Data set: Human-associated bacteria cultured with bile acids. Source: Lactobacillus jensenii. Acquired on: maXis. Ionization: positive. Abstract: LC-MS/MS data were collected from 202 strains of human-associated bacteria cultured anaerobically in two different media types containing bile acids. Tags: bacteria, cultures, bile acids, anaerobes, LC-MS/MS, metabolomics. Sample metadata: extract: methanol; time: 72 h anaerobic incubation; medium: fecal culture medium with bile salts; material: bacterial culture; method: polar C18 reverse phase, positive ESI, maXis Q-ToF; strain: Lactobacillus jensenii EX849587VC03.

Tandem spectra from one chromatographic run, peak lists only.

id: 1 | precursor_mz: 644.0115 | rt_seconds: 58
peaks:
152.0566 (125);
155.0813 (146);
189.0813 (155);
204.1212 (201);
227.1154 (129);
228.1687 (154);
255.1380 (216);
285.1670 (125);
312.1705 (203);
313.1674 (186);
382.0430 (119);
624.3074 (167);
641.3355 (999);
642.3467 (209)
$$$$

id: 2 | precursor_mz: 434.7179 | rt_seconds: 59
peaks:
102.0555 (279);
129.1003 (999);
141.1024 (514);
152.0567 (573);
171.0771 (426);
187.1080 (545);
197.1033 (482);
198.1106 (283);
201.1215 (326);
244.1344 (581);
284.0914 (382);
313.1622 (665);
427.2454 (617);
432.1733 (342)
$$$$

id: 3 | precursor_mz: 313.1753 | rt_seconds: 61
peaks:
84.0436 (695);
101.1072 (467);
102.0555 (521);
110.0729 (559);
114.0563 (467);
115.0864 (733);
127.0854 (662);
136.0714 (673);
158.0933 (727);
159.0778 (706);
171.1187 (733);
175.1216 (787);
249.1476 (999);
255.1402 (461)
$$$$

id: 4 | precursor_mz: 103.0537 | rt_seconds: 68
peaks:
76.0283 (29);
77.0376 (999);
78.0419 (65);
79.0533 (23);
81.0330 (45);
94.0517 (20);
95.0484 (94);
96.0505 (32);
103.0536 (299)
$$$$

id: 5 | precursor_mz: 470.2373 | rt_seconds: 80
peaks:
86.0588 (515);
141.1018 (999);
152.0548 (363);
155.0782 (332);
171.0768 (488);
172.1063 (332);
188.1026 (457);
197.1053 (433);
214.1285 (714);
315.1675 (613);
384.1934 (503);
425.7053 (371);
427.2422 (706);
455.2328 (624)
$$$$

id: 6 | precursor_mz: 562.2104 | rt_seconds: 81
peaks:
120.0788 (187);
129.1026 (205);
131.0548 (279);
155.0807 (144);
217.0827 (130);
234.1142 (198);
252.1220 (276);
262.1062 (231);
280.1180 (999);
282.1230 (210);
284.1051 (151);
359.1566 (165);
370.1557 (128);
544.1900 (250)
$$$$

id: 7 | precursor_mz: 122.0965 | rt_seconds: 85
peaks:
77.0374 (447);
78.9820 (68);
79.0541 (980);
80.0248 (57);
80.0478 (78);
91.0536 (60);
92.0341 (75);
95.0477 (150);
103.0535 (745);
104.0586 (40);
105.0443 (87);
105.0690 (999);
106.0712 (277)
$$$$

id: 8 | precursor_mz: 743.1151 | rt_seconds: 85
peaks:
105.0686 (183);
122.0968 (209);
171.0846 (36);
213.0855 (29);
381.1720 (28);
415.9718 (28);
417.0945 (28);
501.2122 (29);
515.7774 (29);
556.2354 (31);
621.8309 (33);
622.0279 (999);
623.0380 (114);
666.5208 (39)
$$$$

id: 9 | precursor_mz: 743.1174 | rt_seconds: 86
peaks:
79.0550 (34);
105.0693 (195);
122.0945 (248);
189.0879 (46);
222.1209 (32);
299.1039 (42);
405.0715 (38);
477.9895 (33);
479.0227 (32);
540.0039 (39);
621.6926 (32);
622.0284 (999);
623.0325 (193);
634.1275 (36)
$$$$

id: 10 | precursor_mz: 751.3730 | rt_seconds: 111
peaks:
129.0531 (129);
155.0825 (253);
189.0802 (135);
254.1030 (172);
301.1869 (337);
356.2260 (167);
381.1652 (175);
401.4938 (183);
426.1029 (148);
469.2908 (127);
557.3470 (129);
576.0893 (135);
635.2774 (145);
751.3692 (999)
$$$$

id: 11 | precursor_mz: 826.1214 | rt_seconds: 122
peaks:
146.0578 (36);
188.0702 (371);
189.0709 (85);
205.0970 (125);
622.0280 (999);
623.0370 (115);
624.0366 (45)
$$$$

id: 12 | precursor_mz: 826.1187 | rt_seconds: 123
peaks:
188.0710 (308);
189.0752 (22);
205.0967 (148);
206.0974 (35);
622.0278 (999);
623.0288 (131);
624.0393 (31)
$$$$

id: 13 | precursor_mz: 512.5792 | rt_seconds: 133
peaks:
86.0973 (275);
88.0396 (350);
129.1000 (289);
171.0772 (353);
175.1183 (238);
187.0714 (262);
187.1080 (999);
226.1233 (323);
231.0924 (262);
244.1283 (294);
378.1659 (184);
455.2429 (219);
456.7182 (198);
457.2104 (240)
$$$$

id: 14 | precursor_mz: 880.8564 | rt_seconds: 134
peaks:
189.0912 (241);
258.1112 (156);
286.1510 (208);
444.1725 (275);
511.2545 (198);
659.2700 (165);
659.7877 (217);
719.8408 (170);
775.3268 (233);
779.3158 (166);
787.8192 (999);
788.3246 (722);
788.8287 (266);
880.8453 (710)
$$$$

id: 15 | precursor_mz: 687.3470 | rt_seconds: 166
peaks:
88.0405 (109);
120.0807 (999);
121.0887 (141);
141.1008 (160);
217.1334 (176);
219.1502 (473);
220.1472 (215);
245.1254 (224);
247.1424 (479);
251.1470 (148);
284.1624 (119);
287.1486 (113);
461.2784 (131);
484.1901 (140)
$$$$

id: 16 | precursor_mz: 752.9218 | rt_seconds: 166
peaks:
101.0734 (268);
215.1384 (999);
226.1186 (299);
245.1275 (251);
316.1912 (264);
344.1801 (409);
453.2443 (282);
505.2547 (187);
588.3033 (387);
635.3498 (244);
636.3342 (178);
653.3601 (585);
654.3686 (332);
751.3201 (176)
$$$$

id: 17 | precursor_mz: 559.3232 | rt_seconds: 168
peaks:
86.0965 (918);
155.1141 (175);
185.1630 (999);
186.1734 (215);
201.1270 (243);
213.1611 (195);
228.1327 (309);
263.1442 (392);
305.1616 (170);
322.1906 (180);
358.1409 (180);
359.1202 (197);
360.1890 (837);
387.1669 (190)
$$$$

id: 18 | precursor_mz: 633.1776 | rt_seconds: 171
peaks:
120.0803 (50);
153.0182 (25);
177.0564 (24);
284.1277 (29);
303.0883 (121);
304.0919 (41);
325.0710 (88);
331.1000 (156);
332.1055 (38);
377.0533 (31);
436.2245 (26);
483.1147 (54);
631.1719 (63);
633.1790 (999)
$$$$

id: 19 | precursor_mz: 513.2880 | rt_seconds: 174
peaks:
120.0793 (251);
148.0596 (138);
167.1162 (107);
171.1502 (374);
195.1111 (116);
217.1320 (209);
227.1016 (154);
245.1142 (999);
246.1188 (168);
342.1847 (284);
358.2147 (211);
455.2689 (392);
472.2901 (135);
486.2811 (119)
$$$$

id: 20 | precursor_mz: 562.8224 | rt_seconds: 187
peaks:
118.0869 (296);
120.0784 (447);
171.1479 (898);
199.1092 (724);
199.1433 (478);
227.1039 (999);
278.1618 (298);
292.1641 (301);
342.1829 (499);
343.1824 (411);
344.1808 (731);
455.2628 (516);
456.2710 (373);
472.2953 (294)
$$$$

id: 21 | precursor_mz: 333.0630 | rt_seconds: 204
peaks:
113.0199 (104);
129.0557 (111);
130.0625 (189);
131.0697 (102);
136.9283 (122);
143.9920 (122);
149.9864 (99);
157.0114 (95);
175.1205 (104);
178.1014 (118);
199.1116 (111);
223.9673 (102);
270.1407 (108);
333.0637 (999)
$$$$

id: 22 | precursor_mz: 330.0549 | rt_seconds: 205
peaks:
84.9581 (571);
126.1293 (584);
153.0765 (753);
154.0665 (558);
156.0746 (999);
171.0370 (532);
180.9271 (532);
189.1324 (804);
195.0197 (597);
207.0853 (765);
232.1098 (636);
239.9992 (519);
259.0791 (623);
291.1941 (675)
$$$$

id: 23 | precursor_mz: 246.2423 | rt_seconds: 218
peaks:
88.0747 (391);
102.0915 (72);
106.0841 (285);
118.9408 (78);
158.0660 (96);
176.0554 (77);
184.0733 (120);
185.0550 (108);
192.9261 (71);
206.0522 (80);
212.0653 (103);
228.0462 (128);
228.2331 (252);
246.2435 (999)
$$$$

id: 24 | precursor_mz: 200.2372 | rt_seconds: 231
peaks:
81.0700 (80);
84.9565 (96);
89.9375 (53);
96.9388 (82);
97.0083 (52);
116.1442 (507);
118.0242 (53);
118.9354 (55);
122.9522 (55);
136.9293 (59);
173.0798 (53);
182.1194 (64);
189.8983 (68);
200.2381 (999)
$$$$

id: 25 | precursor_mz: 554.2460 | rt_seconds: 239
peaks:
277.9092 (12);
338.2520 (11);
411.2416 (14);
423.3025 (14);
443.0517 (14);
476.5704 (12);
500.2005 (11);
518.2297 (25);
519.2225 (12);
520.2728 (12);
536.2350 (151);
537.2375 (34);
539.2314 (12);
554.2458 (999)
$$$$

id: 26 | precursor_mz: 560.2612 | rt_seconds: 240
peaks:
148.1024 (40);
234.0065 (35);
337.2650 (50);
390.9579 (41);
409.2107 (41);
423.9985 (41);
507.2260 (51);
524.2369 (38);
540.2556 (42);
552.2147 (37);
554.2360 (41);
557.2544 (46);
558.2512 (57);
560.2632 (999)
$$$$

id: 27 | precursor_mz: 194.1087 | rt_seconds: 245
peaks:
79.0511 (143);
81.0682 (274);
91.0514 (115);
100.9920 (66);
109.1038 (102);
127.0094 (67);
128.9497 (74);
131.9701 (65);
133.0649 (81);
135.0440 (999);
145.0654 (63);
153.9510 (62);
154.0769 (90);
170.9124 (108)
$$$$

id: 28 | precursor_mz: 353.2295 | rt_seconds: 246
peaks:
79.0527 (132);
118.0723 (110);
121.9872 (117);
143.0845 (99);
163.0034 (106);
173.0950 (104);
201.9293 (149);
239.0813 (97);
244.9288 (112);
265.1578 (99);
280.9834 (121);
287.9507 (110);
291.9939 (123);
353.2332 (999)
$$$$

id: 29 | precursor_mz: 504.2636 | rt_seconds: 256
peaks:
170.8647 (31);
213.0410 (31);
317.1198 (27);
327.9764 (30);
416.8709 (41);
442.2684 (27);
450.2340 (34);
458.2533 (39);
460.2798 (55);
468.2407 (44);
469.2351 (51);
486.2530 (220);
496.3082 (32);
504.2631 (999)
$$$$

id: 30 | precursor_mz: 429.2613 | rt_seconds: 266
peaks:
86.0585 (119);
121.9839 (158);
174.1383 (125);
230.1386 (109);
230.1945 (125);
239.1812 (104);
243.0542 (147);
300.1195 (147);
342.9513 (114);
344.9121 (137);
348.3409 (178);
403.8756 (107);
411.9527 (107);
429.2622 (999)
$$$$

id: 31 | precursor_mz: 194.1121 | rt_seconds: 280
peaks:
90.9029 (86);
100.0746 (70);
107.0498 (246);
115.0005 (76);
134.9722 (76);
135.0444 (999);
136.0429 (72);
146.0023 (92);
164.0766 (92);
168.9257 (76);
169.9454 (82);
171.1478 (107);
180.9122 (185);
188.9202 (148)
$$$$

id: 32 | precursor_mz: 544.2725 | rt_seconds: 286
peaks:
93.0703 (121);
165.1046 (135);
173.1150 (119);
207.0273 (100);
227.1421 (104);
261.0599 (107);
297.0784 (88);
305.2233 (90);
394.0886 (88);
417.9362 (123);
426.1866 (107);
443.1820 (93);
541.2568 (90);
544.2708 (999)
$$$$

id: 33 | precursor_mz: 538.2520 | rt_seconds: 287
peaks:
184.0720 (230);
211.1454 (45);
309.1605 (45);
314.0086 (49);
315.0976 (42);
334.0533 (50);
359.2406 (44);
380.0812 (64);
502.2240 (91);
508.9181 (53);
520.2390 (323);
521.2586 (47);
529.2421 (47);
538.2498 (999)
$$$$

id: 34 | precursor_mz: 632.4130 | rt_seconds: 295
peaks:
245.1543 (36);
337.2582 (45);
355.2642 (999);
356.2671 (277);
357.2676 (52);
373.2746 (206);
374.2813 (37);
431.2751 (117);
432.2813 (46);
447.2444 (178);
448.2449 (39);
465.2540 (283);
466.2552 (99);
483.2594 (54)
$$$$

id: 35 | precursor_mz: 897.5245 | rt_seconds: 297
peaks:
80.9476 (77);
355.2627 (122);
356.2603 (61);
431.2806 (179);
432.2833 (107);
453.2625 (185);
454.2583 (150);
489.2370 (999);
490.2394 (239);
491.2347 (463);
492.2337 (124);
545.2089 (65);
855.5222 (103);
856.5325 (92)
$$$$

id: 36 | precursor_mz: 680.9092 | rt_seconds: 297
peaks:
319.2474 (46);
355.2629 (999);
356.2680 (291);
373.2706 (406);
374.2752 (206);
401.2525 (65);
419.7649 (47);
428.2663 (80);
447.2369 (168);
456.7502 (49);
465.2495 (123);
483.2585 (65);
632.4075 (114);
651.3883 (47)
$$$$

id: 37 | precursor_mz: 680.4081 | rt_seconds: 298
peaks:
166.1085 (51);
355.2639 (999);
356.2623 (231);
373.2792 (300);
374.2722 (99);
428.2654 (92);
437.7727 (87);
447.2437 (156);
453.2563 (63);
465.2521 (199);
567.2104 (62);
623.4246 (79);
643.8953 (58);
651.8868 (56)
$$$$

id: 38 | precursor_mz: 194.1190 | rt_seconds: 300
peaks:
105.0436 (60);
107.0492 (362);
116.0114 (82);
131.9511 (155);
135.0042 (55);
135.0431 (999);
135.0771 (68);
136.0381 (53);
145.0159 (45);
147.9711 (79);
152.8978 (47);
154.9384 (52);
172.9541 (82);
194.1185 (113)
$$$$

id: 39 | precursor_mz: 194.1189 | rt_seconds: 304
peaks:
77.0401 (51);
79.0532 (46);
82.0627 (47);
84.9602 (107);
90.8980 (50);
107.0495 (294);
125.9622 (46);
133.9421 (48);
133.9713 (39);
135.0433 (999);
137.9846 (59);
147.0293 (42);
148.1119 (44);
178.9137 (65)
$$$$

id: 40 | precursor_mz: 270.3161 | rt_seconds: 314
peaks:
84.9573 (32);
85.1000 (91);
86.0619 (24);
102.1280 (100);
108.9576 (26);
121.1013 (34);
129.0578 (42);
144.1764 (24);
168.8659 (27);
171.1192 (29);
184.2074 (58);
186.2217 (816);
187.2239 (104);
270.3163 (999)
$$$$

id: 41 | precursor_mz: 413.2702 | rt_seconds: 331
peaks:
98.9727 (198);
119.0854 (999);
120.0879 (186);
157.0123 (101);
191.0583 (85);
226.9186 (101);
264.9633 (83);
300.9141 (79);
316.9924 (105);
323.2190 (133);
326.8866 (83);
352.8983 (89);
411.3763 (81);
413.2700 (330)
$$$$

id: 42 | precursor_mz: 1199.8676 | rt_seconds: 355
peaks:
415.2824 (999);
416.2854 (261);
417.2889 (41);
433.2930 (161);
434.2969 (43);
807.5742 (229);
808.5778 (125);
809.5795 (33)
$$$$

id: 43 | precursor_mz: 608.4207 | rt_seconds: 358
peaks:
121.0985 (28);
215.1790 (53);
247.1701 (44);
339.2700 (31);
357.2794 (999);
358.2810 (296);
412.2752 (54);
412.7728 (29);
421.2823 (37);
431.2475 (137);
432.2498 (51);
449.2570 (239);
450.2674 (65);
467.2664 (115)
$$$$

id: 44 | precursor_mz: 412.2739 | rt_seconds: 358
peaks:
121.1002 (58);
135.1157 (66);
149.1305 (54);
175.1474 (100);
201.1658 (54);
215.1791 (61);
221.1545 (63);
229.1983 (46);
275.1965 (54);
339.2686 (61);
357.2803 (999);
358.2805 (283);
395.2238 (60);
396.2303 (48)
$$$$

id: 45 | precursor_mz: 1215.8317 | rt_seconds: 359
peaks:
431.2563 (48);
437.2691 (38);
627.3922 (27);
823.5388 (999);
824.5433 (564);
825.5420 (141);
826.5440 (22);
827.5300 (22);
829.5568 (66)
$$$$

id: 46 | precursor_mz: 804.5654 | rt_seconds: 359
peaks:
357.2789 (77);
358.2818 (21);
415.2818 (999);
416.2857 (188);
417.2867 (21);
433.2928 (176);
434.2962 (33);
608.4193 (61);
608.9233 (42);
609.4231 (23)
$$$$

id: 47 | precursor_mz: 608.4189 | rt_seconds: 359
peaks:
177.1651 (35);
275.1972 (55);
339.2612 (42);
357.2791 (999);
358.2834 (232);
385.2538 (31);
403.2723 (57);
431.2464 (144);
432.2491 (47);
449.2562 (201);
450.2637 (93);
451.2593 (41);
467.2694 (139);
468.2689 (55)
$$$$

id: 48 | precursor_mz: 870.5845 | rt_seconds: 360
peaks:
198.0517 (85);
216.0673 (74);
306.2769 (89);
337.2773 (984);
338.2771 (222);
339.2825 (79);
437.2641 (113);
460.2842 (311);
461.2944 (90);
475.2455 (168);
478.2942 (999);
479.2959 (125);
480.2631 (77);
483.1970 (78)
$$$$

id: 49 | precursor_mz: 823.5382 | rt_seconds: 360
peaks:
357.2820 (66);
413.2024 (75);
415.2794 (144);
431.2509 (147);
432.2540 (106);
437.1992 (160);
449.2565 (99);
467.2704 (73);
468.2626 (73);
520.3305 (66);
627.3952 (129);
627.9017 (121);
628.3962 (112);
823.5387 (999)
$$$$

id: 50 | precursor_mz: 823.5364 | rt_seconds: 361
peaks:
282.1504 (84);
357.2786 (124);
413.2340 (93);
415.2810 (121);
431.2561 (492);
432.2657 (126);
437.2021 (98);
437.2663 (173);
449.2625 (897);
450.2582 (256);
467.2642 (280);
468.2735 (104);
627.3926 (115);
823.5388 (999)
$$$$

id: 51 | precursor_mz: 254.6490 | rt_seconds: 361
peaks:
151.0706 (159);
153.0532 (191);
164.0791 (170);
170.0792 (397);
175.1473 (138);
184.0941 (540);
187.1013 (122);
193.0995 (189);
197.0981 (206);
198.1141 (172);
207.1208 (180);
216.1290 (161);
225.1313 (999);
234.1311 (144)
$$$$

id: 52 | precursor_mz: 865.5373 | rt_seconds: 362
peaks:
80.9476 (348);
280.1508 (261);
431.2380 (141);
437.2574 (417);
438.2613 (144);
455.1880 (110);
467.2654 (177);
473.2440 (999);
474.2521 (379);
475.2380 (411);
475.7921 (719);
476.2916 (619);
596.3872 (117);
824.5564 (137)
$$$$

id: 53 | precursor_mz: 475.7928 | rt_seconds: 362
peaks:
80.9463 (257);
104.1066 (469);
184.0730 (999);
240.1006 (493);
280.1491 (487);
289.1542 (327);
319.1933 (212);
337.2057 (314);
413.2377 (440);
414.2471 (189);
415.2821 (376);
431.2431 (485);
437.2644 (351);
449.2601 (393)
$$$$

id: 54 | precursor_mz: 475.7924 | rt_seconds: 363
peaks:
104.1053 (451);
184.0727 (272);
280.1442 (999);
289.1526 (324);
337.2020 (523);
337.2747 (523);
338.2735 (293);
413.2294 (358);
414.2433 (310);
415.2821 (572);
431.2483 (858);
432.2466 (334);
449.2505 (289);
473.1995 (286)
$$$$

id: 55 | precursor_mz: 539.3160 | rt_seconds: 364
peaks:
86.0952 (108);
104.1057 (409);
146.9841 (155);
283.1208 (50);
314.6704 (48);
319.1903 (38);
337.2747 (132);
338.2769 (48);
432.2423 (38);
458.8143 (47);
473.1888 (56);
483.2472 (999);
484.2498 (150);
504.1360 (39)
$$$$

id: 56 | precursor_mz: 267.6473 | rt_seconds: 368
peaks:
90.9035 (465);
93.0711 (455);
95.0814 (475);
104.1066 (455);
111.9823 (643);
116.9684 (376);
124.9444 (583);
124.9981 (920);
136.9306 (920);
143.0385 (425);
184.0756 (406);
186.2233 (999);
213.1298 (841);
244.0471 (386)
$$$$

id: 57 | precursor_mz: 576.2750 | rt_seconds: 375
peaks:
104.1057 (88);
141.0181 (85);
146.9816 (230);
236.9871 (110);
280.1802 (98);
288.8608 (96);
340.7821 (123);
415.3292 (86);
459.2503 (999);
460.2570 (88);
518.3236 (202);
519.3268 (158);
573.4575 (154);
574.4780 (252)
$$$$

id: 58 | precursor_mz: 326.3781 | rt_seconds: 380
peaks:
95.0468 (37);
95.0836 (30);
135.1106 (39);
173.1324 (31);
177.9778 (36);
184.8865 (30);
186.2218 (236);
209.1193 (31);
222.0702 (34);
235.8945 (52);
238.8864 (34);
247.8886 (29);
268.8422 (31);
326.3794 (999)
$$$$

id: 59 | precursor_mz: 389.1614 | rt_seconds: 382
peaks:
91.0539 (145);
211.0228 (449);
229.0358 (424);
230.0350 (259);
231.0262 (100);
247.0460 (999);
248.0439 (111);
249.0398 (96);
287.0574 (274);
288.0583 (157);
305.0721 (184);
306.0595 (205);
323.0784 (435);
324.0890 (130)
$$$$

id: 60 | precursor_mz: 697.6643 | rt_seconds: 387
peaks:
138.0591 (78);
164.9231 (74);
184.0723 (119);
197.1328 (79);
214.0504 (74);
242.8449 (85);
254.1553 (76);
288.9232 (79);
359.9300 (74);
360.3249 (999);
383.7901 (78);
461.2009 (134);
594.9778 (97);
627.9944 (79)
$$$$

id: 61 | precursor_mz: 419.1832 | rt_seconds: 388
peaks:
85.1005 (97);
91.0520 (102);
121.0929 (145);
140.0685 (122);
179.1051 (117);
185.8891 (112);
188.1530 (99);
221.0496 (114);
296.8231 (99);
333.2832 (117);
340.3304 (137);
343.7941 (97);
357.2926 (214);
419.1854 (999)
$$$$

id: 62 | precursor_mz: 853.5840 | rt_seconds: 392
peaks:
184.0729 (241);
185.0837 (90);
204.0874 (128);
321.1386 (88);
344.7976 (88);
351.1304 (84);
351.8046 (86);
464.8015 (98);
642.9561 (96);
709.3164 (94);
719.8458 (96);
794.6161 (96);
795.5909 (116);
853.5850 (999)
$$$$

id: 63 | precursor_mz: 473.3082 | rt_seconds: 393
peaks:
109.1017 (90);
110.9720 (99);
115.9684 (82);
118.9453 (77);
160.9016 (105);
161.1295 (86);
163.1406 (77);
181.9143 (80);
196.9193 (84);
281.9836 (90);
355.0754 (79);
417.3180 (88);
437.2815 (92);
473.3123 (999)
$$$$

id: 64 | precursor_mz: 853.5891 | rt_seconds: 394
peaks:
184.0719 (138);
204.0891 (186);
252.2774 (176);
265.0148 (125);
267.1092 (116);
378.2532 (113);
441.1273 (104);
504.3072 (113);
526.3013 (106);
676.6657 (128);
729.9562 (140);
776.2690 (111);
795.6019 (128);
853.5941 (999)
$$$$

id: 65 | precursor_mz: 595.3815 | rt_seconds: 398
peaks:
121.0290 (135);
159.0771 (106);
225.1657 (84);
227.1489 (97);
252.8805 (118);
284.8149 (102);
303.8279 (89);
354.1977 (98);
355.0193 (122);
376.9109 (93);
514.2738 (118);
523.1549 (84);
543.9044 (98);
595.3819 (999)
$$$$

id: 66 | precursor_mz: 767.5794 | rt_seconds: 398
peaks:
83.0842 (54);
154.0988 (53);
184.0738 (330);
195.1359 (65);
243.2063 (52);
321.1787 (75);
321.2619 (83);
322.2587 (64);
339.2527 (120);
357.2797 (999);
358.2814 (121);
359.2867 (100);
496.0279 (55);
539.2966 (51)
$$$$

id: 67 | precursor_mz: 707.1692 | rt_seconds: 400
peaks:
83.0609 (32);
86.0947 (93);
104.1094 (36);
125.0001 (84);
184.0739 (999);
184.8886 (70);
185.0729 (64);
311.1634 (42);
376.2678 (45);
402.1353 (34);
446.1177 (31);
640.1262 (32);
705.4867 (42);
707.1671 (194)
$$$$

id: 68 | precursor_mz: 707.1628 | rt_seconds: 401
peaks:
86.0967 (69);
87.1023 (41);
104.1039 (43);
124.9987 (50);
183.9323 (50);
184.0737 (999);
185.0807 (119);
186.0804 (72);
205.0448 (43);
279.1378 (40);
412.2466 (46);
538.3907 (36);
613.0267 (36);
707.1672 (337)
$$$$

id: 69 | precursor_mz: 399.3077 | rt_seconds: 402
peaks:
119.0844 (81);
140.0666 (139);
159.1115 (82);
184.8885 (86);
194.0814 (82);
227.1882 (84);
230.0855 (81);
252.2675 (81);
253.2744 (86);
283.2641 (82);
289.9324 (101);
291.2275 (86);
298.2736 (245);
399.3068 (999)
$$$$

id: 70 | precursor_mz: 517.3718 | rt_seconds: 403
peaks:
83.0487 (58);
109.1001 (55);
117.9585 (51);
132.9845 (51);
156.9471 (52);
162.9063 (79);
185.0796 (53);
227.1760 (53);
243.9408 (85);
286.2764 (52);
343.2086 (56);
361.2537 (58);
461.3210 (55);
517.3695 (999)
$$$$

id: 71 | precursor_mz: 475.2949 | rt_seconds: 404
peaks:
80.9491 (102);
95.0860 (69);
213.0454 (107);
251.0472 (305);
252.0518 (86);
289.0908 (64);
307.1076 (673);
308.1060 (62);
326.1212 (58);
343.2088 (58);
363.1768 (345);
364.1832 (162);
381.1781 (62);
473.3460 (999)
$$$$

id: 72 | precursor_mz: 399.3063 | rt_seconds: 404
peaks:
80.9474 (138);
85.0660 (104);
118.9697 (106);
123.1162 (110);
126.1026 (119);
128.9572 (127);
171.0055 (104);
184.0783 (132);
230.2481 (149);
252.2684 (201);
298.2776 (419);
310.3392 (97);
344.2328 (123);
399.3098 (999)
$$$$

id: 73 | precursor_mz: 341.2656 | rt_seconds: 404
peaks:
85.0999 (146);
93.0678 (101);
95.0878 (161);
97.1008 (194);
98.0677 (103);
114.1270 (99);
123.1164 (146);
134.0174 (105);
135.0045 (105);
135.1181 (120);
151.1469 (111);
202.1680 (122);
322.3112 (97);
341.2661 (999)
$$$$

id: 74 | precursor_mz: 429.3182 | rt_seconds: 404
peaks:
78.9831 (54);
90.9760 (263);
152.9622 (70);
155.9867 (76);
158.9655 (36);
174.0102 (54);
179.0331 (54);
189.9183 (57);
191.9939 (75);
275.8026 (45);
279.1559 (57);
302.2170 (51);
371.2848 (58);
429.3203 (999)
$$$$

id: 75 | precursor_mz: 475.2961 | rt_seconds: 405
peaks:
83.0593 (119);
86.0947 (114);
106.0758 (133);
133.9827 (144);
160.1161 (121);
200.9465 (158);
251.0438 (750);
261.0793 (105);
307.1089 (999);
308.1122 (126);
333.1655 (107);
363.1704 (941);
364.1706 (177);
473.3447 (876)
$$$$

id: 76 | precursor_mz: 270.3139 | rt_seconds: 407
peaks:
119.0563 (31);
147.1221 (36);
148.9733 (27);
154.1196 (32);
155.0151 (26);
158.1907 (27);
186.1521 (27);
186.2228 (109);
187.2350 (31);
191.8650 (26);
197.0943 (35);
229.1527 (37);
254.2484 (35);
270.3173 (999)
$$$$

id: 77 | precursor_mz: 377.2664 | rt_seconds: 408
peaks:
86.0933 (84);
106.0709 (79);
120.0771 (106);
125.0933 (77);
154.1777 (192);
181.1006 (79);
187.1507 (108);
191.1404 (80);
211.1482 (82);
306.2020 (114);
335.1738 (84);
337.0748 (84);
375.2997 (92);
377.2609 (999)
$$$$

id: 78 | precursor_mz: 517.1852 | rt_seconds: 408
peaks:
90.9760 (240);
104.1056 (339);
138.9100 (257);
158.0934 (245);
162.9055 (502);
163.9048 (251);
258.0474 (251);
322.1326 (269);
377.2693 (999);
379.2666 (345);
405.1925 (251);
448.3572 (327);
461.3151 (251);
515.2369 (374)
$$$$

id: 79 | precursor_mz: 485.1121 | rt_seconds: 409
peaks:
80.9448 (77);
154.9999 (79);
169.0549 (95);
226.0669 (95);
226.1843 (108);
277.1352 (79);
305.2109 (93);
342.9189 (79);
343.2207 (83);
383.2354 (87);
395.2561 (81);
437.2683 (102);
468.3999 (87);
485.1088 (999)
$$$$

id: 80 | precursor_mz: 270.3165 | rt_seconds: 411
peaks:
106.0871 (37);
109.1002 (48);
124.0882 (49);
148.9537 (47);
163.0956 (36);
169.8650 (38);
182.0641 (62);
184.2023 (64);
186.2220 (321);
194.0618 (44);
202.8742 (42);
227.1261 (34);
254.2477 (38);
270.3164 (999)
$$$$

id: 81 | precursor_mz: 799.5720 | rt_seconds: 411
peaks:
184.0732 (999);
245.1533 (115);
261.1874 (41);
319.2451 (41);
355.2263 (41);
355.2642 (719);
356.2664 (278);
357.2739 (73);
373.2706 (61);
388.8748 (47);
406.3355 (40);
499.1558 (39);
709.5271 (46);
727.5219 (72)
$$$$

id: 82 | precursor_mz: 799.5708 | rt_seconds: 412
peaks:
86.0963 (62);
184.0742 (723);
209.1599 (37);
277.1966 (40);
299.2089 (31);
337.2538 (45);
355.2617 (999);
356.2665 (303);
357.2680 (50);
373.2718 (110);
709.5067 (41);
710.5217 (35);
728.5334 (32);
746.5570 (37)
$$$$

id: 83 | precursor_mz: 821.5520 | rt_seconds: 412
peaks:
158.9691 (50);
184.0736 (859);
185.0760 (92);
204.0844 (51);
467.8366 (46);
469.2696 (47);
553.2620 (47);
617.5465 (46);
640.5810 (49);
738.5651 (55);
766.5721 (80);
819.2966 (51);
819.5738 (66);
821.5490 (999)
$$$$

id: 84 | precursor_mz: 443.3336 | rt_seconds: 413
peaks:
108.0927 (73);
165.1675 (77);
190.9794 (86);
201.1248 (73);
213.9807 (87);
241.0443 (75);
241.2250 (96);
383.2321 (112);
385.3542 (80);
401.3481 (73);
410.1368 (80);
433.3507 (79);
441.3091 (73);
443.3333 (999)
$$$$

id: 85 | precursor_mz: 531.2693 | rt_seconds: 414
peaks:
80.9472 (223);
119.0893 (303);
137.1343 (125);
161.0182 (146);
165.1660 (132);
193.1661 (142);
195.0035 (999);
263.2397 (125);
283.2612 (463);
299.1655 (132);
307.1837 (132);
311.3071 (168);
337.2719 (567);
338.2724 (154)
$$$$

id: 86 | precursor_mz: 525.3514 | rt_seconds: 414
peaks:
142.9454 (130);
181.1639 (122);
185.8905 (154);
283.2613 (197);
295.1581 (130);
301.2033 (154);
320.8949 (130);
353.3051 (167);
358.0513 (128);
425.2744 (154);
522.5848 (149);
523.2402 (167);
523.6099 (173);
525.3524 (999)
$$$$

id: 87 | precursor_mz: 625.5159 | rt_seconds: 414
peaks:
311.2990 (28);
331.9546 (26);
382.3346 (25);
393.9688 (30);
413.9813 (29);
455.9925 (48);
475.9920 (35);
477.9864 (86);
540.0045 (186);
541.0110 (43);
558.0137 (38);
622.0290 (999);
623.0280 (216);
623.2370 (24)
$$$$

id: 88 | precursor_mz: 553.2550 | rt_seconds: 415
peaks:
85.0270 (25);
135.0500 (27);
136.0071 (31);
198.9740 (125);
216.9847 (43);
298.3474 (33);
307.1590 (42);
313.1763 (25);
353.2653 (32);
419.1790 (34);
515.3311 (24);
550.6299 (155);
551.3369 (45);
553.2548 (999)
$$$$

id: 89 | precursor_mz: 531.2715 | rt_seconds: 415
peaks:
81.0675 (125);
119.0860 (381);
120.0926 (105);
121.0623 (103);
149.0601 (132);
195.0040 (999);
245.1130 (96);
263.1314 (156);
283.2602 (109);
337.2747 (270);
338.2700 (132);
395.2463 (156);
528.5746 (109);
529.3525 (123)
$$$$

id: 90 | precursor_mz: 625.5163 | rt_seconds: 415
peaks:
351.9623 (24);
393.9683 (48);
413.9793 (31);
455.9933 (31);
457.3268 (22);
475.9892 (22);
477.9904 (35);
540.0048 (156);
541.0119 (37);
558.0170 (64);
622.0291 (999);
623.0308 (225)
$$$$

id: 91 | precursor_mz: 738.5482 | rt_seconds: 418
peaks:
184.0743 (109);
200.9544 (35);
254.1854 (28);
263.1687 (27);
367.2635 (33);
553.2838 (30);
558.4818 (53);
673.5055 (53);
674.5037 (27);
676.2774 (26);
735.4748 (44);
735.5217 (33);
736.4703 (31);
738.5506 (999)
$$$$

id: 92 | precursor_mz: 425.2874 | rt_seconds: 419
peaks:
159.0242 (134);
189.0154 (227);
190.1672 (212);
196.0472 (145);
211.1578 (171);
283.0872 (171);
291.0760 (175);
296.2977 (160);
302.1671 (160);
357.1482 (160);
357.2393 (164);
369.2122 (194);
423.2687 (145);
425.2916 (999)
$$$$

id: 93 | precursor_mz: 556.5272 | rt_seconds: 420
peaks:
106.9645 (117);
158.9646 (323);
180.1074 (152);
198.9765 (130);
216.9271 (128);
226.9491 (191);
265.2730 (121);
283.2706 (119);
311.3002 (801);
312.3042 (398);
357.1500 (145);
553.3678 (121);
554.3746 (999);
554.8703 (561)
$$$$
